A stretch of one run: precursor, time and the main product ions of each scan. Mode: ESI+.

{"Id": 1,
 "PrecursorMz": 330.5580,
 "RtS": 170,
 "peak_list": [[300.037,28],[286.018,15],[282.027,56],[272.169,10],[272.108,8],[269.124,7],[264.019,20],[256.051,30],[255.014,9],[254.044,10],[246.006,25],[238.038,11],[233.062,8],[224.153,7],[213.132,9],[208.059,13],[205.102,7],[200.003,9],[187.144,10],[175.120,10],[163.060,16],[162.056,100],[156.083,15],[136.078,10],[130.071,8],[129.102,13],[120.083,14],[110.078,14]]}

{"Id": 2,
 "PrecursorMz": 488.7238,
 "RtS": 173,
 "peak_list": [[487.211,4],[459.232,4],[458.233,17],[428.853,4],[343.213,17],[288.084,7],[277.131,5],[276.133,16],[272.170,5],[255.142,20],[244.131,6],[240.131,4],[229.110,4],[219.106,5],[213.160,5],[205.099,8],[191.119,13],[177.103,18],[175.122,9],[171.113,5],[159.078,4],[156.082,4],[143.078,4],[129.106,5],[129.069,14],[121.090,10],[120.084,100],[110.072,5]]}

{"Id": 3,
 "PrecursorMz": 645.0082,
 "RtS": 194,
 "peak_list": [[645.016,100],[643.332,53],[494.666,53],[458.267,70],[438.157,61],[436.178,69],[399.221,66],[398.284,48],[377.160,49],[329.188,50],[324.177,51],[319.153,61],[316.144,59],[302.134,58],[283.127,62],[237.051,49],[227.113,66],[215.135,53],[213.090,81],[203.113,49],[173.095,49],[157.089,51],[156.085,53],[147.076,61],[127.040,51],[110.058,51],[86.103,84],[85.035,60]]}

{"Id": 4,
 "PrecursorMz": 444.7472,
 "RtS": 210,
 "peak_list": [[442.264,15],[390.212,81],[258.142,21],[247.130,19],[244.132,14],[229.158,24],[215.139,26],[206.119,30],[204.135,71],[197.134,14],[187.152,17],[187.110,40],[186.125,17],[173.129,30],[160.099,16],[159.094,100],[157.138,18],[147.115,26],[143.121,44],[143.084,63],[141.109,16],[136.078,17],[132.105,19],[129.106,26],[120.085,21],[115.091,36],[110.076,18],[86.100,19]]}

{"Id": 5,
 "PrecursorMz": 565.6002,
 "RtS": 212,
 "peak_list": [[563.315,14],[537.293,12],[525.238,11],[415.173,13],[410.210,19],[409.201,21],[373.167,11],[263.141,15],[262.139,25],[258.152,16],[244.131,25],[240.138,21],[229.113,15],[226.117,54],[215.135,15],[213.090,20],[211.146,14],[201.123,13],[197.125,12],[187.149,11],[186.101,11],[147.118,19],[130.053,15],[129.106,100],[120.083,21],[104.052,11],[102.057,44],[86.108,23]]}

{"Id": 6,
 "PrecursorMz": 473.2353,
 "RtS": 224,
 "peak_list": [[473.239,36],[456.205,4],[414.187,12],[334.157,5],[316.124,8],[315.124,39],[298.116,20],[297.112,100],[279.097,4],[256.104,15],[255.103,87],[223.077,17],[219.064,13],[215.150,4],[195.081,6],[187.144,12],[185.170,9],[175.078,4],[167.088,4],[162.058,4],[131.132,22],[120.089,7],[116.073,6],[115.107,7],[114.106,38],[107.056,5],[97.081,5],[86.102,15]]}

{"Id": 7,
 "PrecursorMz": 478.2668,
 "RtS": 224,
 "peak_list": [[332.080,8],[331.130,7],[331.073,27],[298.110,9],[263.138,17],[257.117,7],[246.057,10],[230.057,15],[229.032,31],[228.104,10],[228.050,36],[215.138,13],[213.080,9],[200.072,11],[188.152,24],[187.145,100],[185.035,7],[181.064,16],[137.079,8],[136.081,9],[130.091,9],[129.099,7],[120.086,21],[116.075,21],[110.074,16],[102.056,7],[86.099,8],[84.051,10]]}

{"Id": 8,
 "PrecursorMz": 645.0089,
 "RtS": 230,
 "peak_list": [[645.011,95],[643.334,55],[629.549,57],[564.170,43],[547.071,43],[536.460,50],[532.240,44],[517.260,47],[498.823,49],[468.316,45],[468.176,53],[441.141,44],[423.195,42],[402.699,44],[394.054,43],[355.204,46],[328.144,74],[284.200,43],[277.120,47],[249.161,42],[211.146,84],[201.113,57],[201.088,45],[187.108,61],[161.099,53],[143.127,50],[141.100,45],[120.084,100]]}

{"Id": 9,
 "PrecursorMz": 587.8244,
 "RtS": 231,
 "peak_list": [[586.255,7],[558.297,6],[469.233,7],[465.052,7],[399.175,9],[358.715,6],[344.117,25],[329.181,6],[327.186,7],[295.126,6],[231.155,7],[229.150,10],[215.136,16],[211.148,7],[201.130,8],[200.141,8],[197.130,6],[188.151,25],[187.145,100],[183.150,12],[173.130,7],[153.056,9],[147.121,7],[143.119,7],[131.085,6],[130.053,7],[129.107,11],[86.100,6]]}

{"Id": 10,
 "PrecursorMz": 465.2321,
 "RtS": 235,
 "peak_list": [[465.234,100],[463.148,7],[379.153,9],[377.150,7],[371.887,6],[333.085,7],[263.124,7],[254.068,10],[245.130,6],[244.096,8],[238.133,7],[234.115,7],[230.141,7],[221.101,10],[214.123,7],[201.128,11],[200.147,8],[175.123,11],[157.103,8],[156.117,6],[156.083,8],[146.106,7],[143.118,11],[136.077,16],[131.088,10],[130.053,7],[120.083,20],[85.045,7]]}

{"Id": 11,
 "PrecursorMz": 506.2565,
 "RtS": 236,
 "peak_list": [[506.264,100],[488.173,9],[429.153,9],[419.165,8],[380.064,7],[338.197,8],[337.200,7],[304.170,9],[264.140,8],[263.132,11],[244.160,9],[243.133,11],[241.144,9],[240.096,9],[235.145,9],[233.163,10],[230.059,11],[213.161,14],[211.141,11],[201.125,12],[166.090,12],[159.088,10],[143.123,8],[136.078,13],[120.082,8],[116.071,10],[103.059,8],[86.104,8]]}

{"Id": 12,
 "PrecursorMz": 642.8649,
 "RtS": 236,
 "peak_list": [[622.345,31],[590.299,26],[589.294,31],[538.421,27],[515.617,24],[457.208,24],[426.238,41],[410.209,32],[409.220,44],[408.223,54],[391.194,43],[382.193,26],[381.216,23],[313.149,53],[295.142,100],[279.132,25],[272.172,28],[239.102,41],[229.162,39],[227.172,25],[216.140,27],[212.105,76],[207.118,29],[197.133,42],[168.065,23],[136.081,53],[120.082,31],[87.060,26]]}

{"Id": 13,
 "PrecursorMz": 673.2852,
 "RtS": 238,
 "peak_list": [[673.282,100],[553.301,15],[549.213,13],[548.196,29],[474.226,7],[470.260,11],[469.245,22],[468.236,7],[381.120,8],[368.235,7],[345.181,24],[344.171,65],[343.160,26],[312.190,7],[275.112,7],[244.132,8],[243.130,7],[242.150,7],[230.116,8],[221.130,10],[213.096,7],[209.097,10],[207.131,6],[201.122,13],[200.138,7],[182.128,7],[173.130,16],[110.067,11]]}

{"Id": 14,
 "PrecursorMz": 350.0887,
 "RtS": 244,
 "peak_list": [[344.093,7],[343.082,38],[325.074,23],[317.106,5],[297.106,5],[296.101,26],[295.099,66],[277.083,5],[269.103,9],[268.107,22],[267.102,100],[267.053,5],[253.086,14],[251.959,6],[250.094,10],[249.089,23],[239.109,6],[227.102,6],[225.090,35],[221.094,18],[207.083,19],[193.041,6],[189.106,6],[188.067,7],[145.064,8],[131.086,6],[121.068,8],[120.084,6]]}

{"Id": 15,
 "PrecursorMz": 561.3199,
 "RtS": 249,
 "peak_list": [[522.212,6],[484.299,17],[394.244,6],[387.124,7],[374.176,5],[338.155,6],[333.182,30],[306.192,7],[305.189,20],[301.157,7],[286.129,9],[275.203,6],[272.182,5],[229.145,5],[202.125,6],[193.102,6],[192.103,100],[191.117,7],[183.110,6],[177.056,5],[147.076,5],[146.099,9],[140.073,6],[139.112,5],[130.072,6],[127.062,5],[117.038,5],[116.077,6]]}

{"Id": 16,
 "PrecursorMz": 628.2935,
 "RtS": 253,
 "peak_list": [[628.297,100],[599.503,6],[550.284,5],[490.925,5],[455.049,5],[448.856,5],[416.112,5],[403.116,5],[389.008,7],[372.211,5],[370.117,4],[319.103,5],[301.123,4],[287.133,5],[285.192,6],[256.195,6],[240.093,4],[229.153,7],[218.058,6],[217.065,4],[201.127,8],[191.111,5],[186.119,5],[159.097,6],[137.058,4],[110.073,5],[109.079,5],[84.085,5]]}

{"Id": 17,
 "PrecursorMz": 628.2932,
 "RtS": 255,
 "peak_list": [[628.300,100],[579.534,5],[561.259,7],[560.258,6],[554.747,5],[426.261,5],[367.161,6],[310.197,5],[279.130,5],[257.081,5],[242.072,5],[234.162,5],[231.145,5],[213.122,12],[186.107,5],[183.153,7],[180.081,8],[177.057,5],[170.098,6],[170.061,5],[159.092,5],[148.008,8],[145.101,6],[141.095,6],[136.076,8],[120.084,8],[116.077,11],[86.101,8]]}

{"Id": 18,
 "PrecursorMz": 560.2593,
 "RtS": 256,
 "peak_list": [[560.261,100],[558.249,11],[557.221,9],[542.163,6],[484.716,7],[442.717,6],[430.085,7],[382.771,7],[343.171,9],[286.166,8],[271.161,19],[268.144,7],[263.145,8],[241.195,6],[233.174,9],[205.128,7],[205.099,13],[200.139,8],[193.104,7],[192.137,7],[192.104,27],[187.140,16],[159.077,13],[155.084,8],[150.131,6],[136.077,12],[121.104,7],[117.081,6]]}

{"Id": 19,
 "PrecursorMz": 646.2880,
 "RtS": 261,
 "peak_list": [[643.997,10],[573.258,12],[572.260,30],[556.247,11],[555.245,18],[555.185,5],[554.243,100],[554.168,7],[552.231,5],[536.229,12],[424.408,5],[414.165,5],[400.180,10],[385.214,5],[380.151,5],[319.098,8],[289.176,6],[280.117,6],[268.173,7],[215.145,10],[211.146,5],[192.060,6],[183.115,5],[165.056,7],[159.090,8],[148.004,7],[144.092,5],[79.059,5]]}

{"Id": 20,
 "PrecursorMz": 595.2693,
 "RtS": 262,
 "peak_list": [[593.324,4],[593.268,4],[573.254,14],[572.251,46],[570.237,4],[556.247,13],[555.252,38],[554.248,100],[553.239,5],[552.228,7],[538.239,8],[537.240,5],[536.231,16],[518.227,5],[370.189,4],[344.168,8],[330.738,3],[272.143,4],[259.152,4],[258.154,4],[229.115,8],[227.116,6],[215.142,7],[196.119,4],[195.140,3],[187.148,5],[120.081,4],[112.078,4]]}

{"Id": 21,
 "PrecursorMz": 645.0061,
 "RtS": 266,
 "peak_list": [[645.008,82],[643.317,44],[643.256,22],[642.273,31],[613.181,21],[576.313,24],[572.266,31],[572.230,40],[572.167,23],[555.247,25],[554.245,100],[553.251,19],[552.233,47],[551.775,24],[463.251,24],[442.964,27],[415.240,20],[244.129,29],[234.095,22],[233.159,21],[229.150,42],[207.079,20],[166.063,22],[159.123,20],[151.084,21],[150.054,21],[148.005,21],[130.089,20]]}

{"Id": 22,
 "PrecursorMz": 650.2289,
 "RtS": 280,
 "peak_list": [[603.223,1],[573.260,3],[572.260,8],[560.262,2],[559.265,1],[557.235,2],[556.245,13],[555.248,33],[555.173,1],[554.244,100],[554.118,1],[537.236,1],[536.233,1],[472.234,1],[466.690,1],[400.172,1],[337.259,1],[311.200,1],[302.161,2],[243.133,1],[235.021,1],[201.137,1]]}

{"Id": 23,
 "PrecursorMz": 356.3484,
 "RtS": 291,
 "peak_list": [[356.349,100],[345.077,3],[343.110,3],[339.339,3],[335.200,3],[251.931,3],[232.175,3],[216.912,3],[215.019,2],[210.102,4],[203.223,6],[202.217,34],[201.205,12],[200.200,36],[198.184,3],[191.016,3],[184.207,5],[173.054,3],[163.091,3],[160.922,2],[159.116,4],[158.106,3],[157.099,3],[147.119,3],[145.111,3],[143.087,5],[130.067,4],[95.090,3]]}

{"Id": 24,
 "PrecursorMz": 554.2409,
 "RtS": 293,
 "peak_list": [[554.246,100],[536.234,21],[518.157,6],[484.235,5],[482.353,6],[475.145,5],[457.324,8],[455.317,13],[433.227,5],[415.272,5],[413.259,10],[386.898,6],[386.131,6],[380.210,7],[368.805,6],[350.061,5],[267.175,7],[227.136,5],[213.071,6],[205.196,5],[199.148,11],[192.150,5],[185.138,9],[183.063,5],[171.113,6],[139.117,6],[126.047,6],[105.075,5]]}

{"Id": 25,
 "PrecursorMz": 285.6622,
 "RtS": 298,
 "peak_list": [[283.122,38],[271.121,63],[269.106,54],[257.106,18],[251.095,18],[233.131,33],[224.125,100],[217.076,21],[215.120,88],[206.116,85],[203.102,17],[203.060,34],[197.111,38],[193.042,27],[191.105,22],[190.094,31],[187.148,18],[185.135,27],[185.050,19],[161.136,26],[159.119,46],[147.120,25],[145.103,31],[143.091,17],[133.104,20],[107.089,21],[105.073,25],[95.091,41]]}

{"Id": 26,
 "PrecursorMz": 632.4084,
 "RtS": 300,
 "peak_list": [[632.410,30],[532.261,5],[491.264,5],[485.291,6],[465.250,14],[447.244,10],[437.217,5],[432.281,11],[431.275,85],[427.266,6],[419.228,5],[411.218,5],[391.285,8],[374.277,25],[373.270,45],[369.703,6],[357.271,10],[356.260,14],[355.260,100],[338.250,5],[337.252,16],[233.150,6],[225.107,7],[223.094,5],[185.136,5],[177.062,5],[161.136,5],[121.103,6]]}

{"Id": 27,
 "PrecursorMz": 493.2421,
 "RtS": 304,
 "peak_list": [[484.264,6],[483.259,12],[466.251,14],[465.246,89],[449.248,9],[448.241,41],[447.238,100],[431.275,12],[430.237,13],[429.227,26],[413.221,6],[411.215,17],[381.062,6],[363.205,8],[355.258,24],[350.852,6],[334.143,7],[333.181,7],[316.223,6],[253.162,8],[241.198,10],[181.080,7],[178.136,6],[161.136,17],[160.075,7],[142.118,6],[133.105,6],[130.074,9]]}

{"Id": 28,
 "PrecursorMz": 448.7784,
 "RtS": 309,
 "peak_list": [[447.240,100],[446.780,3],[446.275,6],[437.274,6],[430.230,4],[429.229,23],[428.267,4],[419.254,4],[411.226,5],[391.283,4],[374.278,4],[373.271,10],[356.269,10],[355.261,51],[337.251,11],[261.188,3],[247.168,4],[235.168,5],[213.164,4],[209.152,3],[199.148,3],[195.140,9],[187.147,3],[161.134,8],[159.117,9],[147.120,3],[133.102,3],[95.091,4]]}

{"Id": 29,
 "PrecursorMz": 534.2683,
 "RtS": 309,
 "peak_list": [[511.252,9],[493.241,3],[488.269,4],[484.270,7],[483.260,35],[467.256,3],[466.251,31],[465.250,100],[449.248,5],[448.247,17],[447.735,2],[447.239,86],[430.228,7],[429.225,22],[412.228,2],[411.212,11],[351.086,3],[319.234,3],[289.134,3],[253.195,2],[244.041,2],[237.131,2],[227.057,2],[206.112,2],[199.141,2],[179.073,2],[159.120,5],[135.082,2]]}

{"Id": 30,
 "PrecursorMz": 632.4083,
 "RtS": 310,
 "peak_list": [[632.413,78],[616.400,4],[614.907,5],[614.410,4],[606.408,5],[556.260,5],[538.249,7],[465.245,12],[432.270,7],[431.285,13],[429.223,5],[392.275,5],[391.283,34],[375.275,5],[374.275,15],[373.274,63],[357.272,9],[356.262,23],[355.261,100],[345.283,4],[343.256,4],[337.251,8],[319.243,4],[299.203,5],[223.128,6],[223.105,4],[199.146,6],[159.117,4]]}

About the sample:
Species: Mus musculus
Instrument: maXis 4G
Treatment: PLT bile acid gavage
Extract: methanol-water (7:3)
Material: feces
Title: Bile acids gavage experiment
MassIVE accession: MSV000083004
